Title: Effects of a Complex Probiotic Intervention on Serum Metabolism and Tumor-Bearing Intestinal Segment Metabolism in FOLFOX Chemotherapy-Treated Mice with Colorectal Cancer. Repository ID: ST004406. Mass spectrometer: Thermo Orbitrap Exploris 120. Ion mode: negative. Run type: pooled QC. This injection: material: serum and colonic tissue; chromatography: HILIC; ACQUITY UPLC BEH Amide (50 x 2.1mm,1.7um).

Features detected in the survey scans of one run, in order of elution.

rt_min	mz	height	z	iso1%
0.07	94.984	2.7e4	-	-
0.11	129.019	3.4e4	-	-
0.19	119.016	1.1e6	-	-
0.19	248.972	3.0e5	-	-
0.21	389.783	1.9e6	-	-
0.21	76.970	7.9e5	-	-
0.22	365.031	2.1e6	-	-
0.22	96.960	6.8e5	-	-
0.23	335.022	1.9e6	-	-
0.24	293.014	1.4e6	-	-
0.25	495.311	1.4e6	-	-
0.26	381.172	1.4e6	-	-
0.26	497.328	1.3e6	-	-
0.26	261.006	1.0e6	-	-
0.31	335.294	1.8e6	-	-
0.32	199.169	1.3e6	-	-
0.34	363.250	1.9e6	-	-
0.35	1090.835	1.9e6	1	72
0.35	981.796	1.9e6	-	-
0.35	983.812	1.7e6	-	-
0.35	335.078	1.2e6	-	-
0.35	1115.837	8.4e5	-	-
0.36	1112.823	2.0e6	1	58
0.36	204.980	1.8e6	-	-
0.36	1085.793	1.7e6	-	-
0.36	70.312	1.5e6	-	-
0.36	628.463	1.2e6	-	-
0.36	601.456	8.3e5	-	-
0.36	485.273	7.4e5	-	-
0.37	599.442	1.8e6	-	-
0.37	283.067	7.6e5	-	-
0.38	280.255	1.4e6	-	-
0.40	133.991	1.9e6	-	-
0.40	148.040	1.8e6	-	-
0.40	465.302	1.4e6	-	-
0.40	597.427	1.3e6	-	-
0.40	151.947	6.7e5	-	-
0.41	215.001	1.3e6	-	-
0.42	775.544	1.9e6	-	-
0.42	263.999	1.3e6	-	-
0.43	327.289	1.6e6	-	-
0.43	309.205	1.6e6	-	-
0.43	501.393	1.4e6	-	-
0.43	283.226	9.6e5	-	-
0.43	477.393	9.0e5	-	-
0.43	291.195	8.5e5	-	-
0.43	445.188	8.5e5	-	-
0.43	99.008	6.8e5	-	-
0.43	499.377	5.6e5	-	-
0.43	253.180	5.5e5	-	-
0.44	265.180	1.8e6	-	-
0.44	914.643	1.8e6	1	60
0.44	886.613	1.7e6	-	-
0.44	211.057	1.3e6	-	-
0.44	247.082	1.3e6	-	-
0.44	888.626	1.3e6	-	-
0.44	503.408	1.1e6	-	-
0.44	531.439	1.0e6	-	-
0.44	263.164	9.0e5	-	-
0.44	475.377	6.8e5	-	-
0.44	360.147	5.2e5	-	-
0.44	179.988	5.2e5	-	-
0.44	449.362	4.9e5	-	-
0.45	793.541	1.8e6	1	57
0.45	311.221	1.8e6	-	-
0.45	183.102	1.5e6	-	-
0.45	555.439	1.5e6	1	39
0.45	791.529	1.4e6	-	-
0.45	971.657	1.3e6	1	77
0.45	279.159	1.3e6	-	-
0.45	233.117	1.2e6	-	-
0.45	795.557	1.2e6	-	-
0.45	155.001	9.7e5	-	-
0.45	164.034	9.1e5	-	-
0.45	763.556	8.1e5	-	-
0.45	349.200	5.8e5	-	-
0.45	76.970	5.1e5	-	-
0.45	119.016	5.1e5	-	-
0.45	365.267	4.2e5	-	-
0.46	331.190	1.5e6	-	-
0.46	429.299	1.4e6	-	-
0.46	769.542	9.3e5	-	-
0.46	865.641	7.6e5	-	-
0.46	869.670	7.6e5	1	52
0.47	781.483	2.1e6	1	38
0.47	178.843	1.3e6	-	-
0.47	284.960	1.2e6	-	-
0.47	242.048	1.1e6	-	-
0.47	180.841	1.1e6	-	-
0.47	160.842	1.1e6	-	-
0.47	184.822	1.0e6	-	-
0.47	198.798	8.7e5	-	-
0.47	961.622	8.2e5	1	44
0.47	286.958	7.7e5	-	-
0.47	904.613	7.6e5	-	-
0.47	140.919	7.3e5	-	-
0.47	142.916	7.1e5	-	-
0.47	872.688	6.5e5	-	-
0.47	158.844	6.5e5	-	-
0.47	725.556	5.5e5	-	-
0.47	709.523	4.8e5	-	-
0.47	284.053	4.8e5	-	-
0.47	224.032	3.6e5	-	-
0.47	983.608	3.6e5	-	-
0.47	451.377	3.1e5	-	-
0.47	863.625	3.1e5	-	-
0.47	985.621	2.6e5	-	-
0.48	836.477	2.0e6	1	42
0.48	455.315	1.9e6	1	32
0.48	215.164	1.9e6	-	-
0.48	182.824	1.6e6	-	-
0.48	840.492	1.4e6	1	43
0.48	987.639	1.2e6	1	56
0.48	959.608	1.0e6	1	52
0.48	129.091	1.0e6	-	-
0.48	180.826	9.0e5	-	-
0.48	884.477	8.2e5	1	49
0.48	174.055	6.9e5	-	-
0.48	529.424	6.6e5	1	31
0.48	759.562	6.0e5	-	-
0.48	1011.640	5.9e5	-	-
0.48	140.986	5.9e5	-	-
0.48	162.840	5.4e5	-	-
0.48	233.931	5.0e5	-	-
0.48	375.603	4.0e5	-	-
0.48	403.187	3.8e5	-	-
0.48	433.140	3.6e5	-	-
0.48	1007.606	3.5e5	1	77
0.48	153.019	3.3e5	-	-
0.48	71.050	2.4e5	-	-
0.49	243.043	1.1e6	-	-
0.49	888.508	1.0e6	1	54
0.49	862.478	8.7e5	1	46
0.49	271.976	7.5e5	-	-
0.49	273.974	7.4e5	-	-
0.49	860.477	6.9e5	1	51
0.49	900.632	6.7e5	-	-
0.49	874.610	5.6e5	-	-
0.49	895.453	4.4e5	-	-
0.49	197.042	3.9e5	-	-
0.49	141.091	3.8e5	-	-
0.49	373.605	3.4e5	-	-
0.49	419.315	3.3e5	-	-
0.49	163.895	2.5e5	-	-
0.49	229.180	2.4e5	-	-
0.51	210.007	1.1e6	-	-
0.51	443.142	1.0e6	-	-
0.51	256.965	8.5e5	-	-
0.51	363.216	8.3e5	-	-
0.51	846.575	7.9e5	-	-
0.51	789.610	7.7e5	1	43
0.51	258.963	7.4e5	-	-
0.51	172.957	5.6e5	-	-
0.51	156.990	5.4e5	-	-
0.51	787.594	3.5e5	-	-
0.51	208.064	3.5e5	-	-
0.51	222.764	3.4e5	-	-
0.52	189.003	1.5e6	-	-
0.52	871.687	1.1e6	-	-
0.52	820.556	1.0e6	-	-
0.52	125.035	9.6e5	-	-
0.52	154.947	7.8e5	-	-
0.52	207.050	6.8e5	-	-
0.52	496.271	6.8e5	1	45
0.52	792.575	6.1e5	1	50
0.52	473.361	5.6e5	-	-
0.52	184.069	4.6e5	-	-
0.52	425.253	3.8e5	-	-
0.52	429.284	2.0e5	-	-
0.53	217.002	9.8e5	-	-
0.53	531.298	6.8e5	-	-
0.53	169.849	4.4e5	-	-
0.53	926.606	4.1e5	-	-
0.53	201.024	4.0e5	-	-
0.53	227.164	3.6e5	-	-
0.53	106.040	3.6e5	-	-
0.53	224.762	2.7e5	-	-
0.53	127.039	2.4e5	-	-
0.54	912.572	1.8e6	-	-
0.54	880.643	1.7e6	1	50
0.54	164.034	1.1e6	-	-
0.54	874.593	1.0e6	-	-
0.54	96.511	1.0e6	-	-
0.54	912.507	9.0e5	1	49
0.54	908.674	7.7e5	-	-
0.54	974.600	6.8e5	-	-
0.54	295.153	5.1e5	-	-
0.54	317.097	4.6e5	-	-
0.54	948.626	4.1e5	-	-
0.54	235.972	3.7e5	-	-
0.54	167.851	3.4e5	-	-
0.54	262.094	3.2e5	-	-
0.54	97.040	3.1e5	-	-
0.54	1035.640	2.9e5	-	-
0.54	145.036	2.8e5	-	-
0.54	91.055	2.2e5	-	-
0.55	906.615	1.4e6	1	50
0.55	211.071	9.7e5	-	-
0.55	147.029	9.6e5	-	-
0.55	255.086	8.1e5	-	-
0.55	1022.592	5.7e5	-	-
0.55	293.086	5.4e5	-	-
0.55	573.450	5.2e5	-	-
0.55	109.040	4.4e5	-	-
0.55	147.065	4.2e5	-	-
0.55	175.097	2.8e5	-	-
0.55	178.050	2.6e5	-	-
0.55	241.143	2.4e5	-	-
0.56	800.554	2.0e6	1	54
0.56	882.613	1.9e6	1	61
0.56	180.033	6.7e5	-	-
0.56	249.076	6.5e5	-	-
0.56	307.201	6.1e5	-	-
0.56	579.496	6.0e5	-	-
0.56	96.735	5.8e5	-	-
0.56	557.361	4.4e5	-	-
0.56	523.252	4.2e5	-	-
0.57	345.205	2.0e6	1	20
0.57	826.595	1.9e6	1	66
0.57	353.231	1.3e6	-	-
0.57	862.556	1.3e6	1	46
0.57	86.172	1.1e6	-	-
0.57	327.107	8.5e5	-	-
0.57	952.587	8.1e5	1	57
0.57	83.505	7.9e5	-	-
0.57	810.506	7.6e5	-	-
0.57	794.566	6.9e5	-	-
0.57	537.413	6.0e5	-	-
0.57	85.836	5.8e5	-	-
0.57	956.619	5.0e5	-	-
0.57	86.508	4.5e5	-	-
0.57	939.567	4.1e5	-	-
0.57	520.245	3.9e5	-	-
0.57	159.064	3.6e5	-	-
0.57	547.434	3.5e5	-	-
0.57	967.601	3.2e5	-	-
0.57	943.594	3.1e5	-	-
0.57	89.399	2.8e5	-	-
0.58	93.509	2.0e6	-	-
0.58	732.493	1.9e6	1	47
0.58	80.279	1.8e6	-	-
0.58	83.394	1.7e6	-	-
0.58	577.481	1.7e6	1	50
0.58	838.557	1.6e6	1	52
0.58	90.730	1.5e6	-	-
0.58	900.556	1.5e6	-	-
0.58	83.057	1.5e6	-	-
0.58	928.587	1.4e6	1	46
0.58	575.466	1.3e6	1	41
0.58	924.556	1.2e6	1	57
0.58	744.494	1.1e6	1	36
0.58	83.170	9.0e5	-	-
0.58	86.284	8.9e5	-	-
0.58	365.195	8.1e5	-	-
0.58	954.605	7.3e5	1	47
0.58	83.281	5.0e5	-	-
0.58	194.048	5.0e5	-	-
0.58	86.396	4.7e5	-	-
0.58	336.147	3.7e5	-	-
0.58	563.429	3.1e5	-	-
0.59	720.494	1.8e6	1	35
0.59	786.504	1.5e6	-	-
0.59	93.621	1.2e6	-	-
0.59	535.398	8.3e5	1	28
0.59	708.493	7.8e5	1	49
0.59	529.329	7.3e5	-	-
0.59	80.390	7.3e5	-	-
0.59	93.733	7.0e5	-	-
0.59	718.478	5.9e5	1	72
0.59	201.112	5.7e5	-	-
0.59	988.599	5.0e5	-	-
0.59	94.068	4.7e5	-	-
0.59	83.618	4.2e5	-	-
0.59	145.086	3.7e5	-	-
0.59	267.071	3.6e5	-	-
0.59	87.837	3.3e5	-	-
0.59	262.143	3.2e5	-	-
0.59	580.500	2.7e5	-	-
0.59	531.344	2.3e5	-	-
0.60	301.102	1.4e6	-	-
0.60	73.029	1.1e6	-	-
0.60	734.509	7.8e5	-	-
0.60	694.478	6.3e5	-	-
0.60	265.106	5.6e5	-	-
0.62	91.066	1.4e6	-	-
0.62	770.566	8.7e5	-	-
0.62	397.330	5.6e5	-	-
0.62	817.495	5.0e5	-	-
0.62	339.107	4.3e5	-	-
0.62	91.177	3.2e5	-	-
0.63	799.556	9.9e5	-	-
0.63	228.159	9.3e5	-	-
0.63	145.050	6.5e5	-	-
0.63	794.535	5.8e5	-	-
0.63	626.857	5.8e5	-	-
0.63	343.102	5.8e5	-	-
0.63	204.145	3.5e5	-	-
0.64	507.221	2.0e6	1	26
0.64	84.723	1.1e6	-	-
0.64	696.493	8.6e5	-	-
0.64	712.525	7.2e5	-	-
0.64	684.493	7.2e5	-	-
0.64	85.171	6.6e5	-	-
0.64	736.488	6.6e5	-	-
0.64	82.056	6.5e5	-	-
0.64	904.587	6.2e5	1	44
0.64	240.159	5.6e5	-	-
0.64	710.509	5.3e5	-	-
0.64	760.487	5.1e5	-	-
0.64	876.556	4.5e5	-	-
0.64	549.450	4.5e5	-	-
0.64	77.612	4.3e5	-	-
0.64	254.175	4.1e5	-	-
0.64	465.356	3.7e5	-	-
0.64	80.727	3.7e5	-	-
0.64	80.503	2.9e5	-	-
0.64	559.301	2.8e5	-	-
0.65	75.008	2.0e6	-	-
0.65	883.530	2.0e6	1	57
0.65	117.070	1.8e6	-	-
0.65	253.216	1.6e6	-	-
0.65	335.221	1.6e6	-	-
0.65	303.231	1.6e6	1	25
0.65	782.598	1.5e6	1	46
0.65	283.190	1.3e6	-	-
0.65	252.159	1.2e6	-	-
0.65	241.071	1.2e6	-	-
0.65	266.138	1.2e6	-	-
0.65	239.128	1.1e6	-	-
0.65	142.060	1.1e6	-	-
0.65	359.184	1.1e6	-	-
0.65	519.403	1.0e6	1	43
0.65	808.617	9.4e5	1	75
0.65	119.034	9.4e5	-	-
0.65	906.606	9.2e5	1	44
0.65	107.050	8.2e5	-	-
0.65	521.419	8.1e5	1	40
0.65	920.580	8.0e5	-	-
0.65	389.268	8.0e5	-	-
0.65	82.504	7.9e5	-	-
0.65	277.216	7.8e5	-	-
0.65	166.050	7.6e5	-	-
0.65	161.998	6.6e5	-	-
0.65	269.247	6.4e5	-	-
0.65	892.552	5.9e5	-	-
0.65	944.583	5.9e5	-	-
0.65	795.546	5.4e5	1	63
0.65	517.387	5.4e5	-	-
0.65	90.950	5.2e5	-	-
0.65	88.064	5.2e5	-	-
0.65	551.465	5.1e5	-	-
0.65	902.569	5.0e5	-	-
0.65	784.619	5.0e5	-	-
0.65	593.476	4.7e5	-	-
0.65	80.951	4.5e5	-	-
0.65	86.024	4.3e5	-	-
0.65	918.566	4.2e5	-	-
0.65	227.128	4.2e5	-	-
0.65	491.372	4.1e5	-	-
0.65	233.029	4.0e5	-	-
0.65	250.143	3.8e5	-	-
0.65	154.036	3.8e5	-	-
0.65	237.112	3.7e5	-	-
0.65	299.221	3.6e5	-	-
0.65	493.387	3.6e5	-	-
0.65	211.096	3.4e5	-	-
0.65	249.024	3.3e5	-	-
0.65	931.567	3.0e5	-	-
0.65	105.019	2.9e5	-	-
0.65	545.419	2.7e5	-	-
0.66	287.221	2.0e6	-	-
0.66	512.267	1.8e6	1	36
0.66	349.237	1.7e6	-	-
0.66	119.975	1.6e6	-	-
0.66	327.231	1.6e6	1	23
0.66	201.148	1.5e6	-	-
0.66	226.144	1.5e6	-	-
0.66	287.006	1.1e6	-	-
0.66	163.039	1.1e6	-	-
0.66	366.117	1.0e6	-	-
0.66	173.008	1.0e6	-	-
0.66	101.060	1.0e6	-	-
0.66	349.148	9.0e5	-	-
0.66	945.631	8.9e5	1	60
0.66	377.232	7.5e5	-	-
0.66	119.016	7.5e5	-	-
0.66	175.024	7.2e5	-	-
0.66	496.271	7.0e5	-	-
0.66	147.044	6.8e5	-	-
0.66	269.174	6.3e5	-	-
0.66	199.133	6.1e5	-	-
0.66	457.330	6.1e5	-	-
0.66	145.013	4.8e5	-	-
0.66	305.247	4.4e5	-	-
0.66	214.144	4.3e5	-	-
0.66	199.169	4.2e5	-	-
0.66	946.563	4.1e5	-	-
0.66	690.504	3.8e5	-	-
0.66	433.330	3.5e5	-	-
0.66	234.063	3.5e5	-	-
